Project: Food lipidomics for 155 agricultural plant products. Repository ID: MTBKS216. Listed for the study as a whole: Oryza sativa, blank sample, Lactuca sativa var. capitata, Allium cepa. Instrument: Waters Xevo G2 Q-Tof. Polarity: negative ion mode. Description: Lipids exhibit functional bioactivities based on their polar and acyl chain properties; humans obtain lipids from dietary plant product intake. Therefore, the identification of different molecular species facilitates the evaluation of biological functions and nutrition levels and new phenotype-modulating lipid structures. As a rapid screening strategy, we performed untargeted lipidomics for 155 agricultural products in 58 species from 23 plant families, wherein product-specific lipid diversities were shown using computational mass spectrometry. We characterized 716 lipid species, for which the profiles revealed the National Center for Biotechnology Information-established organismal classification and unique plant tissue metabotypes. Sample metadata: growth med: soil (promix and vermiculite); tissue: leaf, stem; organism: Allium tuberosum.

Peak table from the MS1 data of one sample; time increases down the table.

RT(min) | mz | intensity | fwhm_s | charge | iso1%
2.87 | 645.409 | 2.7e2 | 2 | - | -
2.87 | 144.928 | 2.4e2 | 2 | - | -
2.87 | 219.949 | 2.6e2 | 2 | - | -
2.88 | 160.842 | 2.6e2 | 4 | - | -
2.88 | 758.475 | 3.0e2 | 3 | - | -
2.88 | 694.462 | 2.8e2 | 3 | - | -
2.88 | 320.716 | 6.7e2 | 3 | - | -
2.88 | 257.818 | 5.4e2 | 3 | - | -
2.88 | 259.812 | 3.2e2 | 4 | - | -
2.89 | 374.134 | 5.8e2 | 3 | - | -
2.89 | 833.517 | 4.3e2 | 2 | - | -
2.89 | 840.543 | 2.8e2 | 2 | - | -
2.90 | 856.545 | 7.1e2 | 2 | - | -
2.90 | 384.161 | 5.6e2 | 5 | - | -
2.90 | 148.051 | 2.0e2 | 4 | - | -
2.90 | 760.479 | 6.0e2 | 2 | - | -
2.90 | 405.303 | 2.7e2 | 2 | - | -
2.90 | 696.483 | 2.5e2 | 1 | - | -
2.90 | 671.473 | 7.1e2 | 1 | - | -
2.90 | 381.305 | 5.1e2 | 2 | - | -
2.90 | 1000.584 | 2.7e2 | 2 | - | -
2.90 | 999.601 | 2.2e2 | 2 | - | -
2.91 | 174.957 | 2.8e2 | 2 | - | -
2.91 | 858.548 | 2.1e2 | 3 | - | -
2.91 | 137.006 | 4.9e2 | 1 | - | -
2.91 | 361.273 | 3.6e2 | 1 | - | -
2.91 | 832.492 | 2.2e2 | 2 | - | -
2.92 | 997.563 | 4.8e2 | 2 | - | -
2.92 | 695.476 | 4.1e2 | 2 | - | -
2.92 | 691.419 | 3.5e2 | 2 | - | -
2.92 | 199.806 | 2.6e2 | 1 | - | -
2.93 | 106.037 | 3.7e2 | 2 | - | -
2.93 | 182.836 | 2.3e2 | 5 | - | -
2.93 | 671.463 | 7.4e2 | 2 | - | -
2.93 | 838.538 | 6.9e2 | 3 | - | -
2.93 | 774.502 | 6.6e2 | 4 | 1 | 70
2.93 | 844.500 | 2.7e2 | 3 | - | -
2.93 | 116.926 | 2.2e2 | 6 | - | -
2.94 | 903.488 | 7.0e2 | 3 | - | -
2.94 | 888.485 | 5.6e2 | 3 | - | -
2.94 | 838.519 | 4.1e2 | 4 | - | -
2.94 | 760.492 | 3.8e2 | 4 | - | -
2.94 | 159.974 | 3.3e2 | 3 | - | -
2.94 | 951.509 | 2.2e2 | 3 | - | -
2.95 | 322.719 | 3.1e2 | 2 | - | -
2.95 | 320.721 | 2.8e2 | 3 | - | -
2.95 | 697.466 | 2.4e2 | 3 | - | -
2.95 | 693.453 | 2.2e2 | 4 | - | -
2.95 | 696.476 | 2.0e2 | 3 | - | -
2.96 | 513.314 | 6.2e2 | 4 | - | -
2.96 | 868.522 | 5.7e2 | 3 | - | -
2.96 | 874.546 | 2.7e2 | 2 | - | -
2.96 | 877.517 | 2.1e2 | 3 | - | -
2.97 | 950.499 | 6.9e2 | 4 | - | -
2.97 | 828.487 | 4.4e2 | 3 | - | -
2.97 | 914.377 | 3.3e2 | 4 | - | -
2.97 | 160.843 | 2.3e2 | 3 | - | -
2.97 | 948.482 | 2.3e2 | 4 | - | -
2.97 | 865.527 | 2.6e2 | 3 | - | -
2.98 | 101.933 | 2.8e2 | 8 | - | -
2.99 | 669.450 | 7.4e2 | 2 | 1 | 38
2.99 | 947.486 | 5.9e2 | 4 | - | -
2.99 | 858.546 | 3.1e2 | 3 | - | -
3.00 | 903.473 | 3.1e2 | 1 | - | -
3.00 | 201.800 | 3.0e2 | 3 | - | -
3.00 | 322.713 | 2.4e2 | 4 | - | -
3.00 | 174.953 | 2.2e2 | 2 | - | -
3.00 | 281.250 | 4.3e2 | 2 | - | -
3.00 | 257.819 | 3.5e2 | 4 | - | -
3.01 | 320.711 | 6.0e2 | 2 | - | -
3.01 | 855.538 | 2.7e2 | 1 | - | -
3.01 | 107.022 | 2.2e2 | 1 | - | -
3.01 | 159.977 | 2.2e2 | 2 | - | -
3.01 | 829.529 | 3.2e2 | 2 | - | -
3.01 | 159.980 | 2.3e2 | 2 | - | -
3.01 | 106.042 | 2.2e2 | 2 | - | -
3.02 | 759.473 | 7.7e2 | 1 | - | -
3.02 | 852.520 | 3.5e2 | 1 | - | -
3.02 | 697.482 | 2.2e2 | 2 | - | -
3.02 | 144.882 | 3.2e2 | 1 | - | -
3.03 | 823.476 | 6.8e2 | 3 | - | -
3.03 | 219.947 | 2.0e2 | 1 | - | -
3.03 | 789.522 | 2.0e2 | 2 | - | -
3.03 | 263.888 | 2.2e2 | 2 | - | -
3.03 | 671.458 | 7.2e2 | 3 | - | -
3.03 | 885.571 | 3.4e2 | 2 | - | -
3.03 | 946.613 | 2.3e2 | 2 | - | -
3.04 | 873.505 | 2.4e2 | 2 | - | -
3.04 | 989.569 | 2.1e2 | 2 | - | -
3.04 | 930.609 | 5.4e2 | 1 | - | -
3.04 | 669.452 | 5.2e2 | 3 | - | -
3.04 | 645.414 | 4.1e2 | 2 | - | -
3.04 | 255.824 | 3.8e2 | 3 | - | -
3.05 | 728.448 | 4.9e2 | 2 | - | -
3.05 | 965.557 | 4.8e2 | 1 | - | -
3.05 | 981.558 | 3.2e2 | 2 | - | -
3.05 | 1029.549 | 2.7e2 | 5 | - | -
3.05 | 162.837 | 2.3e2 | 2 | - | -
3.05 | 320.716 | 3.1e2 | 2 | - | -
3.06 | 927.569 | 4.5e2 | 2 | - | -
3.06 | 947.597 | 2.4e2 | 6 | - | -
3.06 | 116.926 | 2.3e2 | 2 | - | -
3.06 | 992.591 | 5.6e2 | 2 | - | -
3.06 | 180.844 | 4.8e2 | 2 | - | -
3.06 | 1027.546 | 3.2e2 | 3 | - | -
3.06 | 199.799 | 3.0e2 | 2 | - | -
3.06 | 142.886 | 2.1e2 | 4 | - | -
3.06 | 137.012 | 2.4e2 | 3 | - | -
3.07 | 945.582 | 3.7e2 | 3 | - | -
3.07 | 928.566 | 3.2e2 | 4 | - | -
3.07 | 991.592 | 3.2e2 | 2 | - | -
3.08 | 973.576 | 4.3e2 | 2 | 1 | 94
3.08 | 322.719 | 3.3e2 | 1 | - | -
3.08 | 811.457 | 2.7e2 | 1 | - | -
3.08 | 363.286 | 2.4e2 | 3 | - | -
3.08 | 832.525 | 2.8e2 | 3 | - | -
3.09 | 820.543 | 2.4e2 | 3 | - | -
3.09 | 693.447 | 3.6e2 | 4 | - | -
3.09 | 1025.562 | 2.2e2 | 4 | - | -
3.10 | 199.804 | 6.0e2 | 5 | - | -
3.10 | 854.532 | 4.1e2 | 6 | - | -
3.10 | 816.534 | 3.9e2 | 1 | - | -
3.10 | 101.930 | 3.4e2 | 3 | - | -
3.10 | 946.617 | 2.8e2 | 3 | - | -
3.11 | 463.380 | 6.1e2 | 1 | - | -
3.11 | 322.719 | 3.6e2 | 1 | - | -
3.11 | 255.827 | 3.8e2 | 4 | - | -
3.12 | 734.482 | 6.7e2 | 2 | - | -
3.12 | 832.537 | 3.0e2 | 2 | - | -
3.12 | 852.519 | 5.9e2 | 2 | 1 | 83
3.12 | 825.497 | 5.3e2 | 5 | - | -
3.12 | 849.529 | 4.1e2 | 3 | - | -
3.13 | 788.516 | 6.5e2 | 4 | - | -
3.13 | 695.459 | 5.5e2 | 1 | - | -
3.13 | 828.508 | 4.4e2 | 2 | - | -
3.14 | 160.843 | 2.6e2 | 2 | - | -
3.14 | 107.023 | 2.8e2 | 1 | - | -
3.14 | 830.509 | 2.2e2 | 2 | - | -
3.15 | 951.515 | 2.2e2 | 2 | - | -
3.15 | 671.467 | 7.9e2 | 4 | - | -
3.15 | 257.820 | 3.5e2 | 3 | - | -
3.15 | 142.882 | 4.7e2 | 5 | - | -
3.15 | 697.482 | 3.8e2 | 3 | - | -
3.15 | 693.464 | 2.7e2 | 2 | - | -
3.16 | 609.390 | 7.1e2 | 2 | 1 | 56
3.16 | 822.529 | 3.6e2 | 2 | - | -
3.16 | 261.899 | 3.1e2 | 3 | - | -
3.16 | 160.840 | 2.2e2 | 4 | - | -
3.16 | 741.416 | 2.1e2 | 2 | - | -
3.16 | 221.841 | 6.3e2 | 5 | - | -
3.16 | 144.882 | 3.1e2 | 4 | - | -
3.16 | 225.804 | 2.5e2 | 3 | - | -
3.17 | 673.481 | 2.8e2 | 6 | - | -
3.18 | 922.597 | 2.8e2 | 5 | - | -
3.18 | 320.722 | 2.5e2 | 5 | - | -
3.19 | 199.806 | 7.4e2 | 6 | - | -
3.19 | 992.432 | 3.9e2 | 4 | - | -
3.19 | 979.366 | 3.2e2 | 3 | - | -
3.19 | 850.538 | 2.7e2 | 3 | - | -
3.21 | 787.471 | 5.7e2 | 5 | - | -
3.21 | 939.411 | 3.7e2 | 5 | - | -
3.22 | 226.896 | 3.7e2 | 4 | - | -
3.22 | 134.037 | 3.0e2 | 5 | - | -
3.22 | 379.285 | 2.9e2 | 4 | - | -
3.22 | 923.622 | 2.0e2 | 3 | - | -
3.23 | 195.811 | 8.2e2 | 9 | - | -
3.23 | 854.488 | 7.3e2 | 4 | - | -
3.23 | 799.472 | 3.7e2 | 5 | - | -
3.23 | 820.564 | 3.5e2 | 5 | - | -
3.24 | 953.550 | 6.6e2 | 4 | 1 | 25
3.24 | 764.469 | 6.5e2 | 2 | - | -
3.25 | 461.310 | 3.7e2 | 3 | - | -
3.25 | 144.885 | 2.7e2 | 4 | - | -
3.27 | 101.935 | 3.3e2 | 4 | - | -
3.27 | 621.428 | 2.7e2 | 7 | - | -
3.27 | 159.974 | 2.6e2 | 3 | - | -
3.27 | 842.567 | 2.6e2 | 5 | - | -
3.28 | 819.564 | 7.8e2 | 6 | - | -
3.28 | 671.461 | 7.3e2 | 4 | 1 | 54
3.28 | 144.880 | 3.0e2 | 4 | - | -
3.28 | 825.553 | 2.6e2 | 4 | - | -
3.28 | 839.562 | 4.5e2 | 2 | - | -
3.29 | 320.715 | 4.6e2 | 2 | - | -
3.29 | 159.982 | 3.7e2 | 2 | - | -
3.29 | 836.431 | 2.6e2 | 2 | - | -
3.29 | 697.470 | 2.3e2 | 4 | - | -
3.29 | 696.482 | 3.0e2 | 3 | - | -
3.30 | 195.815 | 7.2e2 | 2 | - | -
3.30 | 831.534 | 4.8e2 | 2 | - | -
3.30 | 259.818 | 3.1e2 | 2 | - | -
3.30 | 347.298 | 3.0e2 | 4 | - | -
3.30 | 390.307 | 6.0e2 | 3 | - | -
3.30 | 695.469 | 5.5e2 | 7 | - | -
3.30 | 160.842 | 3.6e2 | 1 | - | -
3.30 | 169.870 | 2.0e2 | 2 | - | -
3.30 | 485.289 | 7.4e2 | 2 | - | -
3.30 | 697.484 | 2.7e2 | 1 | - | -
3.30 | 802.487 | 2.3e2 | 2 | - | -
3.31 | 829.495 | 7.0e2 | 4 | - | -
3.31 | 803.504 | 4.7e2 | 3 | - | -
